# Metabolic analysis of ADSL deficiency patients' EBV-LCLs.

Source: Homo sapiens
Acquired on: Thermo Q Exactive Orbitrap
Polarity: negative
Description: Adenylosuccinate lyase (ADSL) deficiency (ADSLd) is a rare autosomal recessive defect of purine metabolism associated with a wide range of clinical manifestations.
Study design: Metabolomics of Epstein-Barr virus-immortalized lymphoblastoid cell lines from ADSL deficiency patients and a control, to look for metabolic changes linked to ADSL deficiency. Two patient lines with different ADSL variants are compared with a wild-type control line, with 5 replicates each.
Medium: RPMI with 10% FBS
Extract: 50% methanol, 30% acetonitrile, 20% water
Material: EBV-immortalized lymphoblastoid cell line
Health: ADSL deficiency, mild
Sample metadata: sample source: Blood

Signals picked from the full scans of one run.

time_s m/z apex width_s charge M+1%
592 155.947 7.6e4 38 - -
592 331.072 7.1e4 23 - -
592 343.064 5.9e4 41 - -
592 172.992 5.4e4 39 - -
592 420.119 5.4e4 11 - -
594 239.014 2.6e5 10 - -
594 148.005 2.5e5 15 - -
594 359.956 1.6e5 13 - -
594 192.990 1.2e5 18 - -
594 195.906 1.2e5 48 - -
594 224.763 1.1e5 29 - -
594 282.977 1.0e5 10 - -
594 283.974 9.1e4 11 - -
594 110.008 8.6e4 10 - -
594 344.979 6.2e4 9 - -
594 213.977 5.1e4 10 - -
595 253.970 2.0e5 15 - -
595 319.941 1.5e5 13 - -
595 191.995 1.1e5 13 - -
595 279.007 5.8e4 6 - -
595 268.925 5.5e4 25 - -
596 142.917 1.7e5 36 - -
596 219.186 1.1e5 14 - -
596 231.987 9.8e4 13 - -
596 359.934 8.9e4 11 - -
596 220.767 6.1e4 26 - -
596 425.906 6.0e4 11 - -
596 288.076 5.9e4 11 - -
596 193.087 5.3e4 21 - -
596 400.868 5.0e4 8 - -
597 228.932 3.2e5 34 - -
597 272.884 1.2e5 33 - -
597 334.897 9.7e4 28 - -
597 294.904 9.5e4 38 - -
597 329.103 6.5e4 15 - -
597 297.244 5.0e4 29 - -
599 116.929 4.4e5 41 - -
599 193.035 1.6e5 29 - -
599 206.950 1.1e5 35 - -
599 262.908 5.3e4 18 - -
600 254.882 1.6e5 39 - -
600 156.943 1.3e5 45 - -
600 298.047 5.6e4 40 - -
600 200.986 5.5e4 16 - -
600 207.051 4.8e4 48 - -
601 276.064 1.2e5 9 - -
601 111.009 5.7e4 44 - -
602 103.015 7.8e4 51 - -
602 139.040 5.7e4 35 - -
604 273.008 2.5e5 8 - -
604 313.001 1.5e5 8 - -
604 322.114 1.0e5 11 - -
604 378.973 9.4e4 6 - -
604 197.082 6.6e4 49 - -
604 325.126 6.3e4 11 - -
604 463.042 6.0e4 5 - -
604 266.741 5.3e4 15 - -
605 168.043 6.0e5 18 - -
605 207.036 4.8e5 23 - -
605 230.040 2.5e5 28 - -
605 357.078 2.3e5 6 - -
605 404.058 1.1e5 16 - -
605 397.005 1.0e5 7 - -
605 217.072 9.7e4 7 - -
605 397.070 8.1e4 9 - -
605 334.106 7.9e4 10 - -
605 78.959 5.8e4 11 - -
605 159.103 5.4e4 24 - -
606 243.027 9.3e4 13 - -
606 159.030 8.7e4 46 - -
606 525.128 7.1e4 5 - -
606 167.035 6.5e4 43 - -
607 366.152 9.1e4 10 - -
607 114.936 8.5e4 18 - -
607 118.005 6.1e4 29 - -
609 103.999 6.3e5 72 - -
609 335.095 3.8e5 17 - -
609 403.556 3.2e5 14 - -
609 145.041 2.6e5 14 - -
609 808.120 1.6e5 11 1 20
609 503.146 1.6e5 9 - -
609 239.077 1.4e5 16 - -
609 82.030 1.1e5 116 - -
609 671.199 7.2e4 4 - -
609 254.698 6.1e4 12 - -
609 601.123 5.8e4 10 - -
610 385.147 4.9e5 12 1 14
610 145.045 4.9e5 11 - -
610 125.036 4.1e5 7 - -
610 649.216 3.3e5 11 1 26
610 145.013 1.6e5 6 - -
610 145.075 1.3e5 11 - -
610 817.268 1.3e5 9 - -
610 93.019 9.4e4 38 - -
610 207.830 8.0e4 18 - -
610 300.132 6.0e4 9 - -
611 101.072 3.0e5 12 - -
611 97.041 1.3e5 38 - -
611 243.039 1.2e5 9 - -
611 131.041 9.6e4 5 - -
